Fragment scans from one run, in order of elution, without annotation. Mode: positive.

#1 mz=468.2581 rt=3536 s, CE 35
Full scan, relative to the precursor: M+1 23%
217.1624 5
290.2201 23
291.3323 4
300.2920 13
301.2743 3
318.2324 35
319.3263 5
328.1813 3
367.2102 14
368.1912 2
450.3354 100
451.4404 17

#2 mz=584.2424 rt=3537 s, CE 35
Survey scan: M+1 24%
274.0659 7
275.1854 2
308.0616 6
325.9254 8
352.1150 4
437.2301 100
454.5029 3
455.2284 16
509.3154 11
565.5449 2
566.3406 19

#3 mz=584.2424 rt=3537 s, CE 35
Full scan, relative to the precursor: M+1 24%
181.0932 2
274.0982 7
275.1779 2
308.0852 6
326.1708 4
352.2839 4
419.2169 2
437.2765 100
438.3154 23
455.1895 22
456.2211 4
509.3792 11
510.3273 4
566.3281 15
567.2486 6

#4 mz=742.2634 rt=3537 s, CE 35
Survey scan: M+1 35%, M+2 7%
274.1895 2
401.1768 3
415.4226 3
433.2355 8
437.1356 2
439.2882 2
484.2601 3
492.4092 4
510.1790 9
520.3238 13
559.2369 7
566.3649 2
568.4291 6
572.1769 6
577.3588 17
595.2868 69
612.8459 14
613.4622 45
649.4656 7
667.3566 28
724.2836 100

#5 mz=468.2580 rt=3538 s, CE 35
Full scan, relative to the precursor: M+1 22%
217.2561 3
290.2079 17
300.1961 8
318.2022 25
367.2520 8
450.2753 100

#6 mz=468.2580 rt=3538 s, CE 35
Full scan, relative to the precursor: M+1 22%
161.0776 2
189.2039 2
207.1986 2
217.1308 7
262.1643 3
272.3173 4
290.2416 29
291.2754 7
300.2906 19
301.2302 5
318.2019 34
319.3155 10
328.2039 4
367.2104 16
368.2875 4
450.3528 100
451.3341 38

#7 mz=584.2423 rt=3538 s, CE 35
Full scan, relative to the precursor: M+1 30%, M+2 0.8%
178.8810 3
181.0220 2
274.0570 7
275.2960 2
308.1480 10
325.6974 3
326.2988 4
352.1201 5
437.2245 100
454.4492 3
455.2455 14
509.3743 10
566.2460 24

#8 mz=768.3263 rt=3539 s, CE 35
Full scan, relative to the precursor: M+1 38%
276.1426 9
310.0497 4
320.3333 4
327.2531 4
328.2744 4
345.1839 19
346.2421 4
364.2715 5
381.1654 6
406.3289 7
457.3705 5
474.3009 20
475.3347 13
493.3527 8
586.5162 6
603.3583 65
604.4599 9
621.3216 73
639.3091 18
706.5187 8
732.5109 5
750.3511 100

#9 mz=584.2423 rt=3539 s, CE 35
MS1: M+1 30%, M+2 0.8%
274.1500 8
275.1761 2
308.0811 8
326.1548 7
352.1710 5
437.2662 100
438.2980 23
455.2026 23
456.2793 4
509.2975 10
510.2561 3
566.2934 19
567.3687 5

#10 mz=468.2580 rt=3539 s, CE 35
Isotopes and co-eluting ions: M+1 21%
217.0825 3
290.2687 16
300.2693 9
318.2105 28
367.1697 9
450.2943 100

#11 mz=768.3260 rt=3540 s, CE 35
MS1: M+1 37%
276.1418 8
327.1617 6
328.1588 4
345.2177 25
364.2838 6
381.1337 8
406.4203 6
457.2974 7
474.2802 24
475.3745 16
493.3663 8
586.4136 6
602.7306 5
603.4201 65
604.4230 8
620.7169 9
621.4144 66
639.2491 18
706.5587 7
732.4642 6
733.5008 4
750.3555 100

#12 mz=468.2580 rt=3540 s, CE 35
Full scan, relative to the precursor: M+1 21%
217.2455 7
262.1660 3
272.2251 4
290.1910 28
291.3303 7
300.2680 20
301.3396 3
318.2204 36
319.2552 11
328.1888 4
367.1884 18
368.1876 5
450.3466 100
451.3268 38

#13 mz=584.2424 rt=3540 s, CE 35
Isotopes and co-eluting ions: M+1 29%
179.0052 2
181.0754 3
274.1632 7
290.1471 2
308.0701 12
326.0427 12
352.2310 3
419.2410 2
437.2282 100
454.5043 4
455.2363 18
509.3501 11
565.5484 4
566.3087 24

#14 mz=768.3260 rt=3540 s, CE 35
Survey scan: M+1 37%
276.2295 6
327.2052 8
328.1961 5
345.2698 22
346.2263 6
364.3839 4
381.1915 8
406.3790 5
457.3313 6
474.3013 21
475.3365 17
493.3600 9
603.4105 69
604.4286 14
621.3938 84
622.3954 11
639.2813 21
706.4430 14
732.4515 5
733.4870 4
750.4125 100
751.4766 16

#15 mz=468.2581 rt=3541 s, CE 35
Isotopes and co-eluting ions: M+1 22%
217.1430 4
272.2871 2
290.2213 18
300.2585 10
318.2476 29
367.2903 9
450.3206 100

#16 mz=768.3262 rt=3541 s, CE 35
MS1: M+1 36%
276.1493 10
327.1982 8
328.2914 5
345.1905 27
346.2601 5
364.3362 5
381.2816 8
406.3741 5
457.2589 7
474.3074 27
475.4081 18
493.4274 11
586.3143 5
603.3761 89
604.4992 11
621.3728 98
639.3523 22
706.6111 10
732.4722 7
733.4525 5
749.8483 17
750.4499 100

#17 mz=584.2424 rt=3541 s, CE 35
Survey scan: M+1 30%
179.0065 4
181.0796 3
274.1974 7
275.1226 2
290.1108 4
301.2276 2
308.2329 15
326.1013 18
352.3350 3
437.3091 100
455.1168 25
509.3001 15
566.2404 35

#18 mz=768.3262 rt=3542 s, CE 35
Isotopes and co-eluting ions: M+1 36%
276.1938 9
327.2180 8
328.2151 5
345.1675 24
346.2417 5
364.3378 6
381.2344 9
406.3495 6
457.2769 6
474.3062 20
475.3343 19
493.3268 10
603.3842 67
604.4376 21
621.3911 82
622.4202 15
639.3087 20
706.5224 12
732.3980 5
733.4148 5
750.4086 100
751.4517 22

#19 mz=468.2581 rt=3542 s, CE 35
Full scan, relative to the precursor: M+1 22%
217.1987 5
272.2783 3
290.2759 23
291.3361 4
300.2450 13
301.3555 3
318.2030 34
319.3080 6
328.1925 3
367.1831 14
368.2938 3
450.2961 100
451.3439 19

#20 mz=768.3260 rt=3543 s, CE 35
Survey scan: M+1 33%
276.1094 7
318.2046 4
327.1329 9
328.2389 6
345.1565 22
346.2675 4
364.2876 5
381.2423 10
406.3690 6
429.3427 3
457.3450 6
474.2863 22
475.3149 19
493.4001 8
603.3691 72
604.4814 9
621.3207 87
639.3028 19
706.5269 10
732.4273 7
733.4907 4
750.3493 100

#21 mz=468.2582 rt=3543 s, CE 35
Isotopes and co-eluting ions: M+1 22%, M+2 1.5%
217.2587 3
262.2352 3
272.3239 2
290.2008 20
300.2572 10
318.2628 28
367.2458 9
450.3137 100

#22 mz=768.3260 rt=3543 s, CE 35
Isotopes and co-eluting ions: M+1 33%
276.2293 9
327.2215 9
328.2521 6
345.2162 29
346.2262 8
364.2432 5
381.2075 9
406.3847 7
457.3619 7
474.3264 21
475.3308 20
476.3271 5
493.4074 10
603.3958 65
604.4174 32
621.3984 84
622.4967 26
639.3392 20
640.4316 6
706.5312 11
750.4511 100
751.4363 35

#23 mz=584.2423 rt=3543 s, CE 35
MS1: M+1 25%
179.0506 5
180.9776 2
274.0826 9
290.2458 3
301.1152 4
308.0942 26
310.2271 2
311.3115 3
326.0190 25
352.2632 3
419.3302 3
437.2361 100
455.1487 24
509.4414 13
566.2908 47

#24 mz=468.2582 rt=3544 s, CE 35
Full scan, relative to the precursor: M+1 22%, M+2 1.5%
217.1224 5
272.3193 3
290.2392 24
291.3039 5
300.2937 13
301.3459 3
318.2166 34
319.3077 7
328.1565 3
367.1874 15
368.3058 3
450.3399 100
451.3544 22

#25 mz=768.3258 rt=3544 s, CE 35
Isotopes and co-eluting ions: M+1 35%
276.1733 9
327.3455 9
328.2047 5
345.1700 24
364.3437 5
381.1465 5
406.3906 6
457.3856 7
474.3472 20
475.3010 15
493.3775 9
586.2936 4
603.3718 77
604.4891 9
620.7503 10
621.3916 73
639.2485 14
706.4948 12
732.4540 6
733.5558 5
749.7520 9
750.5123 100

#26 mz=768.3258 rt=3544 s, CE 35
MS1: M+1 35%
276.2513 9
327.1807 9
328.1437 6
345.1774 26
346.1757 8
364.2710 6
381.2861 9
406.3128 8
457.3082 6
474.2672 22
475.3537 19
493.3474 10
603.3821 71
604.4166 30
621.4086 84
622.3939 23
639.2722 20
640.4269 5
706.4575 13
733.4952 6
750.4269 100
751.4362 34

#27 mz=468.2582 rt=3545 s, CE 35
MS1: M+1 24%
217.1638 4
290.2666 18
300.3029 9
318.2531 26
367.2371 10
450.4117 100

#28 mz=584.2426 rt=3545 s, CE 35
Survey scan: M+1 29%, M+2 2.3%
179.0163 10
181.0430 4
274.0848 7
275.2753 6
290.1872 6
301.2050 3
308.0845 41
311.3067 3
326.1967 32
352.0174 5
419.2598 4
437.2532 100
454.3358 3
455.2578 28
509.3321 18
522.4835 2
540.4819 3
548.3288 3
566.2698 71

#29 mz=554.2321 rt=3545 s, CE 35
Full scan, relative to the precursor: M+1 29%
164.0137 4
181.0463 9
227.1953 4
235.0426 5
261.1423 11
263.2028 11
274.1395 6
282.1607 3
304.2676 9
373.2616 7
374.2817 4
389.2465 20
392.2999 19
406.4671 3
407.2647 27
425.1319 4
461.3631 15
479.2829 3
492.3918 4
508.2116 3
518.3226 5
536.2911 100

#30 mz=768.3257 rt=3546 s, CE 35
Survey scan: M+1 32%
276.1894 5
318.3060 4
327.2700 6
328.2293 4
345.1334 24
346.1960 4
364.2384 4
381.2448 10
406.3755 6
457.3152 5
474.2661 20
475.3604 15
493.2688 8
586.4880 4
603.4221 79
604.4653 8
621.3848 74
639.2453 19
706.4739 16
732.3860 6
733.3841 4
750.3716 100

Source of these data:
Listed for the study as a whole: Petroselinum crispum, blank sample
Mass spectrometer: LTQ-FT (Thermo Fisher Scientific)
Sample: cultivar: Paramount; tissue: root; organism: Petroselinum crispum; treatment: cultivation shelf grown, 34S labeled
Data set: LC-MS analysis of parsley
